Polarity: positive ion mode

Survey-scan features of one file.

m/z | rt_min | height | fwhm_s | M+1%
169.974 | 1.62 | 1.2e2 | 11 | -
224.971 | 1.62 | 8.7e1 | 13 | -
298.088 | 1.62 | 3.4e1 | 4 | -
147.939 | 1.63 | 6.6e1 | 7 | -
452.845 | 1.63 | 6.4e1 | 8 | -
281.049 | 1.63 | 6.1e1 | 25 | -
454.844 | 1.63 | 5.4e1 | 11 | -
231.975 | 1.64 | 8.5e1 | 14 | -
214.968 | 1.64 | 5.9e1 | 13 | -
446.899 | 1.64 | 3.9e1 | 5 | -
171.971 | 1.65 | 5.9e1 | 7 | -
233.965 | 1.65 | 5.5e1 | 4 | -
182.962 | 1.66 | 7.5e1 | 12 | -
217.957 | 1.66 | 6.9e1 | 10 | -
186.980 | 1.67 | 1.2e2 | 4 | -
257.982 | 1.67 | 7.5e1 | 5 | -
450.846 | 1.67 | 5.5e1 | 5 | -
223.974 | 1.67 | 4.5e1 | 13 | -
149.933 | 1.67 | 4.3e1 | 11 | -
171.968 | 1.67 | 4.7e1 | 4 | -
456.849 | 1.67 | 4.3e1 | 8 | -
384.841 | 1.67 | 3.7e1 | 16 | -
340.999 | 1.67 | 3.5e1 | 5 | -
185.971 | 1.68 | 9.6e1 | 12 | -
252.969 | 1.69 | 1.0e2 | 6 | -
187.971 | 1.70 | 6.8e1 | 6 | -
233.969 | 1.70 | 5.1e1 | 4 | -
261.068 | 1.72 | 5.5e1 | 3 | -
297.080 | 1.73 | 8.0e1 | 32 | -
149.936 | 1.73 | 5.0e1 | 11 | -
144.965 | 1.73 | 3.5e1 | 12 | -
142.988 | 1.74 | 7.3e1 | 7 | -
124.040 | 1.76 | 8.8e1 | 4 | -
341.030 | 1.77 | 6.3e1 | 5 | -
223.062 | 1.79 | 3.8e1 | 4 | -
413.041 | 1.79 | 3.6e1 | 4 | -
142.992 | 1.80 | 8.0e1 | 7 | -
241.150 | 1.80 | 3.7e1 | 8 | -
171.990 | 1.82 | 1.1e2 | 7 | -
213.969 | 1.82 | 8.7e1 | 5 | -
312.125 | 1.82 | 4.9e1 | 4 | -
101.022 | 1.83 | 8.3e1 | 5 | -
182.080 | 1.84 | 1.1e2 | 5 | -
312.131 | 1.84 | 3.8e1 | 4 | -
217.967 | 1.84 | 1.4e2 | 5 | -
165.055 | 1.84 | 5.4e1 | 5 | -
173.986 | 1.84 | 4.7e1 | 6 | -
380.840 | 1.85 | 4.7e1 | 12 | -
281.053 | 1.85 | 4.1e1 | 7 | -
182.964 | 1.86 | 8.5e1 | 13 | -
307.079 | 1.86 | 5.2e1 | 4 | 27
166.072 | 1.86 | 4.4e1 | 5 | -
241.153 | 1.88 | 5.2e1 | 14 | -
382.841 | 1.88 | 4.3e1 | 16 | -
383.841 | 1.88 | 3.9e1 | 18 | -
268.102 | 1.93 | 1.4e2 | 4 | -
384.836 | 1.93 | 4.1e1 | 4 | -
509.983 | 1.95 | 3.7e1 | 5 | -
507.990 | 1.95 | 9.6e1 | 3 | -
125.965 | 1.96 | 5.5e1 | 29 | -
182.964 | 2.00 | 6.8e1 | 15 | -
133.105 | 2.00 | 4.8e1 | 4 | -
140.034 | 2.04 | 7.3e1 | 4 | -
142.990 | 2.05 | 6.8e1 | 14 | -
383.837 | 2.05 | 4.0e1 | 5 | -
137.965 | 2.05 | 5.2e1 | 46 | -
147.936 | 2.06 | 6.4e1 | 4 | -
138.979 | 2.08 | 7.9e1 | 21 | -
149.933 | 2.08 | 5.3e1 | 19 | -
101.009 | 2.10 | 4.1e1 | 16 | -
262.971 | 2.10 | 3.7e1 | 6 | -
185.990 | 2.11 | 3.9e1 | 4 | -
180.087 | 2.11 | 9.8e1 | 4 | -
342.140 | 2.11 | 8.4e1 | 5 | -
197.928 | 2.15 | 1.5e2 | 5 | -
240.464 | 2.15 | 1.4e2 | 4 | -
374.901 | 2.15 | 1.2e2 | 5 | -
289.015 | 2.15 | 8.1e1 | 5 | -
199.930 | 2.15 | 7.8e1 | 4 | -
258.937 | 2.15 | 7.5e1 | 7 | -
239.464 | 2.15 | 7.0e1 | 4 | -
376.903 | 2.15 | 6.6e1 | 5 | -
450.047 | 2.15 | 5.1e1 | 4 | -
142.866 | 2.15 | 3.9e1 | 5 | -
383.831 | 2.15 | 3.6e1 | 6 | -
148.018 | 2.15 | 3.4e1 | 5 | -
286.935 | 2.16 | 1.5e2 | 6 | -
377.929 | 2.16 | 1.1e2 | 3 | -
284.958 | 2.16 | 1.1e2 | 6 | -
169.967 | 2.16 | 9.8e1 | 6 | -
241.462 | 2.16 | 8.3e1 | 4 | -
479.925 | 2.16 | 7.2e1 | 4 | -
142.298 | 2.16 | 6.4e1 | 4 | -
294.935 | 2.16 | 6.3e1 | 4 | -
335.921 | 2.16 | 6.3e1 | 4 | -
277.954 | 2.16 | 6.0e1 | 4 | -
524.957 | 2.16 | 5.9e1 | 4 | -
170.963 | 2.16 | 5.6e1 | 4 | -
472.930 | 2.16 | 5.5e1 | 4 | -
310.963 | 2.16 | 5.4e1 | 4 | -
236.940 | 2.16 | 4.7e1 | 6 | -
386.834 | 2.16 | 4.0e1 | 8 | -
235.007 | 2.16 | 4.0e1 | 2 | -
249.921 | 2.16 | 3.6e1 | 4 | -
126.972 | 2.16 | 3.5e1 | 8 | -
143.011 | 2.16 | 1.5e2 | 3 | -
240.926 | 2.16 | 1.3e2 | 5 | -
403.918 | 2.16 | 1.2e2 | 3 | -
336.928 | 2.16 | 1.0e2 | 3 | -
342.920 | 2.16 | 9.8e1 | 3 | -
142.360 | 2.16 | 8.5e1 | 4 | -
231.478 | 2.16 | 7.0e1 | 4 | -
366.964 | 2.16 | 6.8e1 | 6 | -
507.963 | 2.16 | 6.3e1 | 4 | 35
399.923 | 2.16 | 5.7e1 | 5 | -
142.771 | 2.16 | 5.4e1 | 3 | -
423.928 | 2.16 | 3.6e1 | 4 | -
163.991 | 2.17 | 1.0e2 | 6 | -
372.905 | 2.17 | 9.7e1 | 5 | -
388.927 | 2.17 | 8.4e1 | 3 | -
366.960 | 2.17 | 7.6e1 | 5 | -
331.927 | 2.17 | 5.4e1 | 6 | -
236.935 | 2.17 | 5.1e1 | 6 | -
321.045 | 2.19 | 8.3e1 | 4 | -
380.840 | 2.20 | 4.1e1 | 3 | -
103.057 | 2.25 | 3.9e1 | 4 | -
142.991 | 2.26 | 6.2e1 | 6 | -
147.934 | 2.26 | 5.7e1 | 3 | -
383.842 | 2.26 | 4.8e1 | 16 | -
385.844 | 2.27 | 3.7e1 | 5 | -
281.049 | 2.27 | 3.6e1 | 31 | -
126.967 | 2.27 | 3.6e1 | 4 | -
128.952 | 2.29 | 6.5e1 | 115 | -
384.843 | 2.29 | 4.6e1 | 6 | -
386.842 | 2.29 | 3.7e1 | 9 | -
149.934 | 2.30 | 6.1e1 | 10 | -
137.964 | 2.30 | 5.5e1 | 25 | -
386.834 | 2.31 | 3.6e1 | 5 | -
130.967 | 2.32 | 6.3e1 | 13 | -
247.987 | 2.32 | 4.9e1 | 4 | -
208.060 | 2.34 | 4.8e1 | 4 | -
191.031 | 2.34 | 4.1e1 | 4 | -
508.197 | 2.35 | 7.1e1 | 4 | -
305.121 | 2.35 | 7.1e1 | 4 | -
189.991 | 2.35 | 6.8e1 | 4 | -
186.002 | 2.36 | 1.1e2 | 6 | -
164.070 | 2.36 | 5.2e1 | 3 | -
149.018 | 2.36 | 5.0e1 | 3 | -
192.068 | 2.36 | 4.6e1 | 4 | -
339.064 | 2.37 | 3.5e1 | 5 | -
178.989 | 2.38 | 5.0e1 | 14 | -
380.846 | 2.38 | 3.5e1 | 6 | -
186.980 | 2.39 | 9.2e1 | 4 | -
291.083 | 2.39 | 5.1e1 | 3 | -
355.053 | 2.40 | 9.0e1 | 4 | -
306.037 | 2.40 | 3.9e1 | 4 | -
275.110 | 2.41 | 5.6e1 | 3 | -
357.043 | 2.42 | 3.4e1 | 3 | -
266.150 | 2.44 | 4.6e1 | 4 | -
524.219 | 2.44 | 4.6e1 | 6 | -
297.084 | 2.44 | 4.4e1 | 8 | -
382.838 | 2.44 | 4.3e1 | 13 | -
384.831 | 2.44 | 3.8e1 | 4 | -
138.980 | 2.44 | 1.0e2 | 8 | -
140.952 | 2.45 | 9.5e1 | 39 | -
147.940 | 2.46 | 7.0e1 | 8 | -
178.987 | 2.46 | 4.1e1 | 3 | -
386.838 | 2.46 | 4.1e1 | 7 | -
154.968 | 2.47 | 7.5e1 | 4 | -
196.060 | 2.49 | 8.7e1 | 4 | -
242.055 | 2.49 | 5.6e1 | 3 | -
131.050 | 2.49 | 3.8e1 | 3 | -
178.052 | 2.50 | 3.9e1 | 3 | -
177.053 | 2.51 | 3.5e1 | 8 | -
182.963 | 2.52 | 7.3e1 | 44 | -
380.840 | 2.52 | 4.8e1 | 14 | -
382.841 | 2.53 | 4.4e1 | 16 | -
142.990 | 2.54 | 7.8e1 | 16 | -
178.992 | 2.55 | 4.5e1 | 9 | -
383.840 | 2.55 | 3.6e1 | 4 | -
125.966 | 2.55 | 6.0e1 | 32 | -
117.102 | 2.58 | 3.6e1 | 3 | -
256.044 | 2.59 | 6.2e1 | 4 | -
130.966 | 2.60 | 5.5e1 | 15 | -
429.129 | 2.60 | 5.2e1 | 5 | -
383.834 | 2.63 | 4.5e1 | 4 | -
130.967 | 2.65 | 4.8e1 | 25 | -
142.991 | 2.68 | 5.3e1 | 17 | -
415.113 | 2.69 | 3.8e1 | 5 | -
147.932 | 2.70 | 4.4e1 | 7 | -
154.967 | 2.71 | 8.8e1 | 101 | -
149.934 | 2.71 | 5.9e1 | 52 | -
471.098 | 2.71 | 4.5e1 | 4 | -
147.937 | 2.74 | 6.9e1 | 20 | -
178.989 | 2.74 | 4.5e1 | 14 | -
178.993 | 2.75 | 3.9e1 | 4 | -
145.955 | 2.76 | 1.4e2 | 22 | -
382.841 | 2.76 | 4.8e1 | 5 | -
113.964 | 2.77 | 1.2e2 | 158 | -
186.955 | 2.78 | 7.0e1 | 4 | -
